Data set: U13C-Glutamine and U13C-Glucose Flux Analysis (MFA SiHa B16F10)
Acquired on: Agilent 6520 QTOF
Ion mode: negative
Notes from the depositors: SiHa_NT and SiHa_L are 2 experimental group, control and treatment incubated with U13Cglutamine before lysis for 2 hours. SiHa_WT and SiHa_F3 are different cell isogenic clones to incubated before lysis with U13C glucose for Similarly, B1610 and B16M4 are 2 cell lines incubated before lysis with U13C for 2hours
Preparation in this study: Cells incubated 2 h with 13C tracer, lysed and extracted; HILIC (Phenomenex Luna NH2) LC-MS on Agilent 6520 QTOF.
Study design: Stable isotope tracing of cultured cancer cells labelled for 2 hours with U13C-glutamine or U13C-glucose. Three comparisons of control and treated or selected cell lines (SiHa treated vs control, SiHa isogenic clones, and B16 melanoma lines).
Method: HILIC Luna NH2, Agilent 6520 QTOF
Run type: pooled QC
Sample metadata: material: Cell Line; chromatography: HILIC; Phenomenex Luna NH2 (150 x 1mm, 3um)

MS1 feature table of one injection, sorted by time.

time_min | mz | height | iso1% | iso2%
7.60 | 331.266 | 1.5e3 | - | -
7.60 | 794.547 | 1.3e3 | 67 | -
7.63 | 319.165 | 2.6e3 | - | -
7.65 | 267.074 | 1.2e3 | - | -
7.67 | 399.096 | 3.6e3 | - | -
7.67 | 289.058 | 3.4e3 | - | -
7.67 | 325.029 | 1.2e3 | - | -
7.68 | 806.499 | 3.4e3 | 54 | -
7.68 | 443.130 | 1.7e3 | - | -
7.68 | 157.086 | 1.6e3 | - | -
7.68 | 514.279 | 1.2e3 | - | -
7.70 | 361.139 | 1.2e3 | - | -
7.70 | 215.032 | 1.2e3 | - | -
7.72 | 143.070 | 1.4e3 | - | -
7.73 | 393.140 | 2.3e3 | - | -
7.75 | 225.078 | 1.3e3 | - | -
7.77 | 275.105 | 1.9e3 | - | -
7.77 | 225.148 | 1.6e3 | - | -
7.78 | 160.042 | 2.6e3 | - | -
7.78 | 478.163 | 1.5e3 | - | -
7.78 | 202.104 | 1.5e3 | - | -
7.82 | 407.153 | 1.7e3 | - | -
7.82 | 172.097 | 1.3e3 | - | -
7.83 | 782.497 | 1.9e3 | 43 | -
7.83 | 194.909 | 1.2e3 | - | -
7.87 | 448.304 | 3.4e3 | 35 | -
7.87 | 177.041 | 2.5e3 | - | -
7.92 | 384.123 | 1.4e3 | - | -
7.93 | 262.069 | 2.2e3 | - | -
7.93 | 528.232 | 1.5e3 | - | -
7.95 | 276.056 | 1.9e3 | - | -
7.95 | 530.230 | 1.6e3 | 40 | -
7.95 | 724.520 | 1.2e3 | - | -
7.97 | 381.109 | 3.4e3 | 20 | -
7.98 | 618.438 | 1.6e3 | 44 | -
7.98 | 883.583 | 1.5e3 | - | -
8.00 | 290.989 | 1.3e3 | - | -
8.00 | 368.980 | 1.3e3 | - | -
8.02 | 487.078 | 2.6e3 | 35 | -
8.02 | 419.959 | 1.3e3 | - | -
8.02 | 172.094 | 1.3e3 | - | -
8.02 | 328.065 | 1.2e3 | - | -
8.03 | 370.979 | 1.3e3 | - | -
8.05 | 292.986 | 1.8e3 | - | -
8.05 | 389.037 | 1.3e3 | - | -
8.05 | 909.601 | 1.2e3 | - | -
8.05 | 209.066 | 1.2e3 | - | -
8.07 | 343.035 | 2.9e3 | - | -
8.07 | 785.515 | 2.3e3 | - | -
8.07 | 485.081 | 2.2e3 | 42 | -
8.07 | 158.081 | 2.2e3 | - | -
8.07 | 80.916 | 2.0e3 | - | -
8.07 | 391.033 | 1.3e3 | - | -
8.08 | 78.918 | 2.2e3 | - | -
8.08 | 776.565 | 1.2e3 | - | -
8.10 | 182.071 | 3.6e3 | - | -
8.12 | 276.054 | 1.9e3 | - | -
8.12 | 620.441 | 1.6e3 | 39 | -
8.12 | 143.107 | 1.4e3 | - | -
8.12 | 361.136 | 1.3e3 | - | -
8.13 | 773.522 | 1.2e3 | - | -
8.17 | 275.104 | 1.9e3 | - | -
8.17 | 751.546 | 1.6e3 | - | -
8.17 | 840.561 | 1.6e3 | - | -
8.18 | 401.945 | 1.7e3 | - | -
8.20 | 772.517 | 2.3e3 | - | -
8.22 | 419.956 | 1.9e3 | - | -
8.22 | 277.081 | 1.5e3 | - | -
8.22 | 360.130 | 1.3e3 | - | -
8.23 | 263.005 | 1.3e3 | - | -
8.25 | 825.545 | 1.2e3 | - | -
8.27 | 746.503 | 2.4e3 | 52 | -
8.27 | 232.920 | 1.3e3 | - | -
8.33 | 121.028 | 2.5e3 | - | -
8.33 | 848.548 | 1.7e3 | 59 | -
8.33 | 321.106 | 1.3e3 | - | -
8.37 | 764.528 | 1.9e3 | - | -
8.37 | 999.921 | 1.4e3 | - | -
8.37 | 804.593 | 1.2e3 | 50 | -
8.38 | 750.543 | 3.0e3 | - | -
8.38 | 147.064 | 1.5e3 | - | -
8.38 | 288.975 | 1.4e3 | - | -
8.38 | 117.053 | 1.2e3 | - | -
8.40 | 521.031 | 3.1e3 | - | -
8.40 | 501.046 | 1.7e3 | - | -
8.40 | 196.024 | 1.1e3 | - | -
8.42 | 374.034 | 1.4e3 | - | -
8.42 | 300.110 | 1.3e3 | - | -
8.43 | 443.131 | 1.3e3 | - | -
8.45 | 749.079 | 1.9e3 | - | -
8.47 | 537.004 | 1.9e3 | - | -
8.47 | 624.063 | 1.8e3 | - | -
8.48 | 265.144 | 2.4e3 | - | -
8.48 | 272.999 | 1.7e3 | - | -
8.48 | 434.127 | 1.6e3 | - | -
8.48 | 168.020 | 1.2e3 | - | -
8.50 | 417.998 | 1.2e3 | - | -
8.52 | 372.153 | 1.2e3 | - | -
8.53 | 134.059 | 2.0e3 | - | -
8.53 | 385.087 | 1.3e3 | - | -
